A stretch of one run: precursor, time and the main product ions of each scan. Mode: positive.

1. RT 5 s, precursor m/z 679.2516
243.098/1
337.105/47
338.110/8
339.108/2
365.137/100
366.141/19
367.140/3
391.088/2
392.093/1
485.068/1

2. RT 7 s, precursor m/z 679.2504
243.100/1
285.068/1
337.047/1
337.105/43
338.108/12
339.110/1
365.137/100
366.054/1
366.140/21
367.138/4
391.081/1
485.085/1

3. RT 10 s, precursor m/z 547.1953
149.055/1
233.078/16
234.080/2
337.026/1
337.105/100
338.108/24
339.110/3

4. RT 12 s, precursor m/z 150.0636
68.983/14
77.039/24
86.994/23
88.990/7
95.050/40
96.988/5
100.025/5
105.004/34
105.036/100
106.039/9
110.009/7
118.035/4
123.014/21
124.015/4
128.020/18
146.030/15

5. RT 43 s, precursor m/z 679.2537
243.098/3
337.105/65
338.106/11
339.107/2
365.137/100
366.140/29
367.143/4
369.122/2

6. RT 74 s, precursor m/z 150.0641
77.040/22
79.056/4
95.050/27
105.036/100
105.073/3
106.041/8

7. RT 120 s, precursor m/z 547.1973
233.079/13
234.084/1
235.091/1
336.966/1
337.107/100
338.111/22
339.112/3

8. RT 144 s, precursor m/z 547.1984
149.061/2
233.081/13
234.083/2
237.115/1
249.112/1
337.041/3
337.107/100
338.109/20
339.111/3
365.143/1

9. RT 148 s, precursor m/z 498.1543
85.028/2
97.031/4
115.039/6
133.050/5
153.057/27
154.062/6
167.072/7
170.059/7
177.007/4
185.014/3
185.082/100
186.086/17
194.059/7
195.066/2
197.084/7
201.010/3
202.053/2
209.082/10
219.019/2
223.058/2
227.094/11
251.104/3
251.129/6
259.066/5
263.094/2
268.073/6
281.104/2
301.060/2
313.062/2
317.090/3
327.076/2
333.051/2
351.111/2
369.114/2
403.095/8
404.099/4

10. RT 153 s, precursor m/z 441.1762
149.063/2
185.043/7
197.014/2
202.046/2
204.076/5
229.076/5
231.066/2
233.081/14
259.081/5
279.128/2
441.177/100

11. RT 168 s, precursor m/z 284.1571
95.050/11
105.036/16
105.074/10
107.050/26
135.081/16
145.077/12
154.066/8
157.070/8
160.998/8
163.078/44
167.072/100
168.078/9
193.089/8
195.103/16
197.014/19
215.022/14
265.142/36
282.145/10
284.160/32

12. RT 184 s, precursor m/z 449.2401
105.034/7
181.050/4
203.067/4
217.103/5
233.081/100
234.082/10
235.088/17
239.047/4
239.090/61
240.093/5
267.158/5
391.196/97
392.202/17
415.173/9
447.190/5
449.239/96

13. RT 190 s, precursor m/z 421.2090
105.036/6
167.073/4
181.055/4
197.015/4
233.082/4
234.084/4
290.163/57
291.165/9
421.208/100

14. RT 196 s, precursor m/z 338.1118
98.977/58
105.035/27
110.977/37
116.989/30
128.987/34
131.087/19
134.999/26
137.062/40
146.998/19
147.076/23
149.060/20
150.068/18
158.997/20
159.083/59
167.073/87
173.062/19
181.054/30
182.053/17
187.075/44
189.009/23
191.072/19
204.081/27
205.087/27
207.057/31
209.049/39
214.017/34
219.108/23
224.069/22
225.064/18
229.044/20
232.030/18
232.082/17
249.116/100
250.118/27
261.100/18
338.111/70

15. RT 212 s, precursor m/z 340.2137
73.031/8
89.061/13
99.046/3
102.069/4
105.036/100
106.037/4
119.087/5
133.086/8
139.035/4
139.074/4
149.062/12
162.069/4
163.077/70
165.095/4
181.051/4
225.071/3
231.057/3
245.072/10
263.081/7
267.157/11
268.166/3
338.112/17

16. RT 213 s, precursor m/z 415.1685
87.044/5
105.037/5
149.061/13
167.068/5
175.149/6
181.051/4
189.045/6
193.159/5
205.090/5
207.062/6
209.051/5
217.083/7
227.061/30
233.080/5
245.071/100
246.075/18
263.083/91
264.087/15
281.087/7
405.723/5

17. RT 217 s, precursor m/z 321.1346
105.035/9
107.051/5
179.009/4
181.055/4
197.015/4
203.064/5
215.028/5
245.076/4
301.101/6
319.159/8
321.135/100

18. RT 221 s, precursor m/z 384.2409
87.047/6
89.061/7
105.037/50
107.085/5
133.088/11
149.062/67
150.065/8
160.997/8
163.031/9
173.100/5
176.077/7
179.005/25
181.040/15
197.017/33
214.994/5
215.025/45
230.072/17
249.047/12
264.102/5
267.058/41
268.062/8
281.127/9
282.088/100
285.069/72
286.074/11
309.076/5
371.088/25

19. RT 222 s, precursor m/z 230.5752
56.969/1
77.040/10
95.051/12
100.993/3
105.036/100
106.039/10
117.003/2
119.003/3
137.015/2
145.020/3
149.062/43
150.065/8
160.993/17
161.997/2
163.030/6
165.997/1
179.004/37
180.008/3
181.041/4
184.007/1
197.015/61
198.019/5
201.009/1
202.018/1
215.026/84
216.029/8
217.026/1
219.019/2

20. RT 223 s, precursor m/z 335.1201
77.041/2
95.051/3
100.992/2
105.035/92
106.039/7
119.004/2
137.015/1
145.020/8
149.062/20
150.065/2
160.993/11
163.030/23
164.033/1
179.004/25
180.007/2
181.041/15
197.015/41
198.018/3
207.057/16
208.060/1
215.026/59
216.029/4
219.019/1
225.068/10
230.074/100
231.076/4
232.070/2
233.036/4
241.040/1
249.048/8
267.058/39
268.061/4
285.069/51
286.072/6
287.069/1
289.062/1

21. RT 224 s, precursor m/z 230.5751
56.967/2
77.041/8
95.051/14
100.993/3
105.036/100
106.039/9
117.002/3
119.003/2
137.013/3
145.020/3
147.986/1
149.062/38
150.066/7
160.994/16
161.996/1
163.030/6
179.004/33
180.008/3
181.040/3
182.997/1
184.005/2
197.015/58
198.018/5
199.018/1
201.010/1
202.018/2
215.026/80
216.029/7
217.024/1
219.017/3

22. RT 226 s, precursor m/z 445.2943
87.044/1
89.061/7
124.084/2
133.088/10
144.081/2
149.062/2
177.115/4
196.088/2
207.056/2
215.026/1
218.102/2
231.103/1
233.081/100
234.084/12
235.090/1
240.117/1
251.085/3
262.127/1
277.099/4
285.060/1
321.124/2
365.153/1
409.176/2
425.228/3
425.727/1

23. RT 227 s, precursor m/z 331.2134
95.050/1
105.035/24
106.040/3
117.074/1
125.064/1
149.062/76
149.104/1
150.065/9
151.067/1
159.120/1
197.014/1
215.027/2
230.072/1
248.092/1
301.098/1
329.197/9
331.214/100

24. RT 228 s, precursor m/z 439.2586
89.062/12
103.072/3
105.036/8
133.090/10
149.061/14
177.114/7
197.015/4
211.070/3
229.080/4
231.101/7
233.081/100
234.083/4
247.090/9
257.012/3
263.082/4
267.129/5
283.032/5
285.073/4
285.140/5
287.103/3
301.105/6
371.090/3
436.250/6
437.216/7
437.257/33

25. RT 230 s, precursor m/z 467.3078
89.061/79
102.070/14
103.041/11
105.035/9
131.087/27
133.087/100
134.090/14
144.081/19
149.060/17
155.102/9
161.070/9
166.092/14
177.114/43
207.055/10
218.102/17
221.140/10
233.075/35
240.116/9
251.081/29
257.074/16
261.111/22
262.131/25
267.062/17
267.131/11
277.100/33
284.143/10
285.070/14
321.129/10
365.155/12
447.240/30
447.742/15
464.266/10
465.172/9
465.256/29

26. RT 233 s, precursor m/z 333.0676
95.052/1
105.036/29
106.039/2
107.086/2
127.114/1
145.104/1
149.062/100
150.066/11
167.072/2
179.005/3
181.057/2
197.018/3
201.045/1
207.056/1
215.026/6
230.076/2
331.214/4
333.068/3

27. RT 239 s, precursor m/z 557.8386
80.057/5
87.047/11
89.061/73
102.070/10
124.082/8
131.073/5
133.088/100
134.091/12
144.080/40
146.095/7
149.062/6
155.100/8
166.093/22
175.099/8
177.114/70
178.119/6
188.105/14
221.141/11
233.078/8
259.089/12
277.100/22
283.180/5
337.109/5
349.199/5
535.293/6
535.793/4
555.195/8

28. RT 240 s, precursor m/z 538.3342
73.031/15
80.056/31
87.047/21
89.061/61
101.063/6
102.069/34
111.074/9
117.092/8
124.083/18
131.075/7
133.088/100
146.096/13
149.063/15
151.041/8
155.103/20
175.099/9
177.115/34
178.119/7
243.098/15
259.089/22
261.105/41
265.109/11
267.057/6
277.097/8
283.032/7
283.119/6
285.072/11
325.131/34
326.142/6
329.097/7
331.155/6
337.107/14
348.149/6
535.300/14
535.788/7
536.273/9

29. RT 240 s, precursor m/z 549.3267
87.046/1
89.061/7
103.040/1
133.088/6
134.091/2
144.079/2
149.061/2
177.115/5
181.052/1
221.141/2
233.082/16
234.086/2
337.108/100
337.172/1
338.113/19
339.114/3
365.139/3
547.274/1

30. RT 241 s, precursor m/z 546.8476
87.047/1
89.061/4
103.040/1
124.084/1
133.087/6
149.062/2
177.113/4
233.082/15
261.109/1
285.068/1
335.183/2
337.109/100
338.072/1
338.112/17
339.114/3
365.136/2
544.296/2
544.804/2
545.297/2

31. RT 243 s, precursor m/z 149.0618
77.041/23
95.051/24
105.037/100
106.040/14
149.062/15

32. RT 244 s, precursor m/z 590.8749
73.031/4
87.047/9
89.061/76
102.070/13
107.050/26
124.083/15
131.053/9
131.069/6
133.051/5
133.088/100
134.091/6
144.078/18
147.082/7
155.103/7
166.091/7
173.062/4
173.099/4
177.114/37
187.115/5
189.129/10
221.142/12
233.083/4
275.127/4
283.175/8
291.047/5
307.174/16
337.109/13
338.110/4
349.187/13
357.139/4
365.136/4
559.308/6
559.804/5
588.331/20
588.829/19
589.327/19

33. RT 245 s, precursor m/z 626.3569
89.061/7
90.066/1
133.088/17
134.091/1
135.096/1
144.080/10
166.093/4
177.114/7
181.053/1
188.106/3
210.121/2
221.141/3
283.179/1
309.170/1
311.154/1
337.111/2
338.111/1
394.978/1
407.059/1
477.997/1
479.001/1
540.013/1
541.014/4
559.025/1
622.042/2
623.039/37
623.280/1
623.349/13
623.851/9
624.041/11
624.354/4
624.851/1
626.358/100

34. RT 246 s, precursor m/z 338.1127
105.035/60
133.102/41
137.061/28
179.004/50
197.014/49
215.026/100
267.051/27
335.185/21
336.189/61
338.110/68

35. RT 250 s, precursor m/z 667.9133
73.029/8
80.057/10
87.048/10
89.062/67
102.071/25
117.095/9
124.084/22
133.090/100
134.094/9
144.080/7
146.098/11
155.104/11
159.107/5
166.096/16
168.115/5
177.116/66
188.108/9
221.145/8
222.145/4
265.170/5
321.133/4
321.175/6
335.194/5
337.115/8
337.203/4
351.186/12
351.225/19
353.077/4
355.160/5
365.143/11

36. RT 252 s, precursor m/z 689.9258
80.056/6
87.048/13
89.062/57
102.071/16
113.061/5
117.094/10
124.083/21
131.073/5
133.089/100
142.094/6
144.080/11
146.100/15
155.103/9
166.095/14
177.117/31
199.131/5
221.143/11
309.203/5
337.115/11
337.202/9
347.116/6
347.192/5
349.172/12
349.208/14
351.219/17
365.145/12
365.204/8
375.182/10
377.205/13
391.211/5

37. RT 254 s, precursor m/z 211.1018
77.041/6
81.071/1
95.052/13
99.047/1
105.036/100
106.041/6
107.088/2
149.063/51
150.068/4
185.087/1

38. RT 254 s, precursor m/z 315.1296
105.036/44
106.039/4
125.064/2
149.063/100
150.067/10
209.122/2

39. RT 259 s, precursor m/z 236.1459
85.068/4
86.062/4
95.052/2
96.023/7
105.036/11
123.118/3
124.115/5
131.003/2
136.055/60
137.058/4
138.052/18
142.126/100
143.130/7
163.031/2
171.037/2
179.006/2
197.023/3
236.147/3

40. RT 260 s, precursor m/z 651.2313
184.078/2
333.101/1
334.103/1
335.189/21
336.192/6
337.112/100
338.116/23
339.119/3

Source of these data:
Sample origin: Homo sapiens
Acquired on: maXis
Preparation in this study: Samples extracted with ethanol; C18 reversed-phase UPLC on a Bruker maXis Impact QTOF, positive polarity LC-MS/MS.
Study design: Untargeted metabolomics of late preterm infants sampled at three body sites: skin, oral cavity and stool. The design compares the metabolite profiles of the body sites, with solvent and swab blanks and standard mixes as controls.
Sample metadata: method: C18 RP-UPLC maXis Impact positive mode; material: oral cavity swab; clinical group: healthy late preterm infant
